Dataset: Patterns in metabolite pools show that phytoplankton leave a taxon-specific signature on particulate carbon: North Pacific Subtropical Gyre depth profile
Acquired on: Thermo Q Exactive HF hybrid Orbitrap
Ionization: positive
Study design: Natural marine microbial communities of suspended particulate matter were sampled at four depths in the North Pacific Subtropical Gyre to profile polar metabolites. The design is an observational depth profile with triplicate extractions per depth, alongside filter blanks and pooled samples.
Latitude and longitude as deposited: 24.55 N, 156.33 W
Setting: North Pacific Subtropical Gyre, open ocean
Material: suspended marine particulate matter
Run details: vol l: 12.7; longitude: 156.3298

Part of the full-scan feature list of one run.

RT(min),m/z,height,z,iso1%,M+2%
0.85,277.099,5.2e4,-,-,-
0.85,243.998,5.1e4,-,-,-
0.85,233.872,5.0e4,-,-,-
0.85,398.753,5.0e4,-,-,-
0.85,348.807,4.9e4,-,-,-
0.85,412.697,4.7e4,-,-,-
0.85,257.985,4.3e4,-,-,-
0.86,124.044,3.9e5,-,-,-
0.86,99.056,3.8e5,-,-,-
0.86,215.016,2.3e5,-,-,-
0.86,117.066,2.3e5,-,-,-
0.86,110.021,2.1e5,-,-,-
0.86,236.998,1.2e5,-,-,-
0.86,137.082,1.1e5,-,-,-
0.86,167.129,8.6e4,-,-,-
0.86,170.093,8.6e4,-,-,-
0.86,190.848,8.1e4,-,-,-
0.86,166.054,6.4e4,-,-,-
0.86,199.988,6.3e4,-,-,-
0.86,194.041,6.2e4,-,-,-
0.86,310.846,6.2e4,-,-,-
0.86,226.891,6.1e4,-,-,-
0.86,166.917,5.4e4,-,-,-
0.86,358.776,5.3e4,-,-,-
0.86,338.778,5.1e4,-,-,-
0.86,396.816,4.9e4,-,-,-
0.86,262.916,4.9e4,-,-,-
0.86,231.875,4.8e4,-,-,-
0.86,252.837,4.8e4,-,-,-
0.86,279.865,4.5e4,-,-,-
0.86,272.866,4.3e4,-,-,-
0.86,244.024,4.0e4,-,-,-
0.86,298.880,5.5e4,-,-,-
0.86,237.021,4.1e4,-,-,-
0.86,261.010,4.0e4,-,-,-
0.87,216.527,5.6e4,-,-,-
0.88,369.051,2.8e5,-,-,-
0.88,168.088,1.2e5,-,-,-
0.88,364.066,7.7e4,-,-,-
0.88,413.015,7.5e4,-,-,-
0.88,214.907,4.0e4,-,-,-
0.88,156.949,2.2e5,-,-,-
0.88,195.025,2.0e5,-,-,-
0.88,391.033,1.6e5,-,-,-
0.88,144.605,9.8e4,-,-,-
0.88,134.967,6.5e4,-,-,-
0.88,118.972,5.9e4,-,-,-
0.88,270.929,5.6e4,-,-,-
0.88,211.003,5.3e4,-,-,-
0.88,120.981,4.9e4,-,-,-
0.88,386.048,4.2e4,-,-,-
0.88,252.046,3.3e4,-,-,-
0.89,215.088,1.1e5,-,-,-
0.89,199.170,1.0e5,-,-,-
0.89,168.102,9.9e4,-,-,-
0.89,130.024,5.3e4,-,-,-
0.89,143.107,4.4e4,-,-,-
0.89,189.074,3.6e5,-,-,-
0.89,219.048,2.3e5,-,-,-
0.89,150.078,2.2e5,-,-,-
0.89,182.136,1.9e5,-,-,-
0.89,105.004,1.7e5,-,-,-
0.89,216.097,1.5e5,-,-,-
0.89,205.090,1.4e5,-,-,-
0.89,177.058,1.2e5,-,-,-
0.89,147.031,5.8e4,-,-,-
0.89,99.081,5.8e4,-,-,-
0.89,161.096,5.6e4,-,-,-
0.89,111.117,5.2e4,-,-,-
0.89,249.185,5.1e4,-,-,-
0.89,159.011,4.9e4,-,-,-
0.89,229.073,4.5e4,-,-,-
0.89,300.076,4.2e4,-,-,-
0.89,97.029,4.1e4,-,-,-
0.89,180.002,3.9e4,-,-,-
0.89,283.264,3.9e4,-,-,-
0.89,268.913,3.4e4,-,-,-
0.90,102.128,4.8e5,-,-,-
0.90,172.133,4.5e5,-,-,-
0.90,133.099,3.5e5,-,-,-
0.90,348.071,3.5e5,-,-,-
0.90,154.077,3.3e5,-,-,-
0.90,250.080,3.0e5,-,-,-
0.90,212.074,2.8e5,-,-,-
0.90,172.088,2.4e5,-,-,-
0.90,217.089,2.0e5,-,-,-
0.90,228.098,1.9e5,-,-,-
0.90,218.139,1.1e5,-,-,-
0.90,125.079,1.0e5,-,-,-
0.90,269.161,8.2e4,-,-,-
0.90,248.051,7.9e4,-,-,-
0.90,196.097,7.8e4,-,-,-
0.90,148.028,5.7e4,-,-,-
0.90,141.091,5.6e4,-,-,-
0.90,111.081,5.5e4,-,-,-
0.90,127.112,4.6e4,-,-,-
0.90,155.107,4.4e4,-,-,-
0.90,144.138,4.2e4,-,-,-
0.91,182.118,2.6e5,-,-,-
0.91,345.046,2.2e5,-,-,-
0.91,305.121,1.8e5,-,-,-
0.91,206.076,1.7e5,-,-,-
0.91,370.053,1.5e5,-,-,-
0.91,123.056,1.4e5,-,-,-
0.91,208.635,1.2e5,-,-,-
0.91,222.656,1.2e5,-,-,-
0.91,367.028,1.1e5,-,-,-
0.91,239.052,1.1e5,-,-,-
0.91,212.129,9.6e4,-,-,-
0.91,220.155,7.9e4,-,-,-
0.91,188.121,7.4e4,-,-,-
0.91,126.055,5.4e4,-,-,-
0.91,145.050,5.2e4,-,-,-
0.91,279.159,4.2e4,-,-,-
0.91,130.050,4.2e5,-,-,-
0.91,163.123,3.9e5,-,-,-
0.91,184.134,3.0e5,-,-,-
0.91,126.067,2.5e5,-,-,-
0.91,180.137,2.0e5,-,-,-
0.91,110.061,1.5e5,-,-,-
0.91,180.124,1.0e5,-,-,-
0.91,195.129,8.0e4,-,-,-
0.91,254.089,5.3e4,-,-,-
0.92,204.160,2.6e5,-,-,-
0.92,137.059,2.4e5,-,-,-
0.92,250.600,1.6e5,-,-,-
0.92,221.085,1.3e5,-,-,-
0.92,287.136,1.1e5,-,-,-
0.92,119.036,6.2e4,-,-,-
0.92,116.053,5.3e4,-,-,-
0.92,199.058,4.9e4,-,-,-
0.92,229.155,4.4e4,-,-,-
0.92,288.203,4.0e5,-,-,-
0.92,180.575,6.4e4,-,-,-
0.93,220.032,4.6e5,-,-,-
0.93,196.155,4.0e5,-,-,-
0.93,169.036,3.9e5,-,-,-
0.93,135.030,3.6e5,-,-,-
0.93,190.013,3.5e5,-,-,-
0.93,189.053,2.6e5,-,-,-
0.93,186.055,2.3e5,-,-,-
0.93,236.009,2.2e5,-,-,-
0.93,189.005,2.2e5,-,-,-
0.93,154.073,2.0e5,-,-,-
0.93,219.072,1.8e5,-,-,-
0.93,107.550,1.7e5,-,-,-
0.93,110.035,1.5e5,-,-,-
0.93,303.106,1.5e5,-,-,-
0.93,238.042,1.3e5,-,-,-
0.93,198.063,1.3e5,-,-,-
0.93,175.036,1.2e5,-,-,-
0.93,191.034,1.1e5,-,-,-
0.93,235.049,9.2e4,-,-,-
0.93,278.037,8.8e4,-,-,-
0.93,251.030,8.7e4,-,-,-
0.93,247.129,8.7e4,-,-,-
0.93,246.964,6.3e4,-,-,-
0.93,246.145,5.2e4,-,-,-
0.93,239.967,5.0e4,-,-,-
0.93,224.078,4.9e5,-,-,-
0.93,261.058,1.8e5,-,-,-
0.93,204.066,1.6e5,-,-,-
0.93,227.082,1.6e5,-,-,-
0.93,267.962,1.4e5,-,-,-
0.93,246.060,1.1e5,-,-,-
0.93,232.061,1.0e5,-,-,-
0.93,113.035,9.6e4,-,-,-
0.93,133.086,9.1e4,-,-,-
0.93,186.149,9.0e4,-,-,-
0.93,184.047,8.9e4,-,-,-
0.93,347.915,8.9e4,-,-,-
0.93,198.149,8.7e4,-,-,-
0.93,269.959,8.3e4,-,-,-
0.93,184.980,7.7e4,-,-,-
0.93,182.030,7.0e4,-,-,-
0.93,217.155,5.1e4,-,-,-
0.94,260.161,1.4e5,-,-,-
0.94,254.987,4.7e5,-,-,-
0.94,111.045,2.9e5,-,-,-
0.94,109.029,1.2e5,-,-,-
0.94,219.134,9.3e4,-,-,-
0.94,187.058,8.5e4,-,-,-
0.94,249.074,8.5e4,-,-,-
0.94,217.894,7.8e4,-,-,-
0.94,346.889,7.1e4,-,-,-
0.94,310.177,7.1e4,-,-,-
0.94,154.036,6.8e4,-,-,-
0.94,160.023,6.7e4,-,-,-
0.94,154.014,6.5e4,-,-,-
0.94,247.956,5.9e4,-,-,-
0.94,210.914,5.6e4,-,-,-
0.94,111.012,5.3e4,-,-,-
0.94,432.694,5.1e4,-,-,-
0.94,145.050,5.1e4,-,-,-
0.94,163.019,4.9e4,-,-,-
0.95,189.124,1.4e5,-,-,-
0.95,256.176,1.2e5,-,-,-
0.95,238.165,7.0e4,-,-,-
0.95,275.853,6.3e4,-,-,-
0.95,270.870,5.5e4,-,-,-
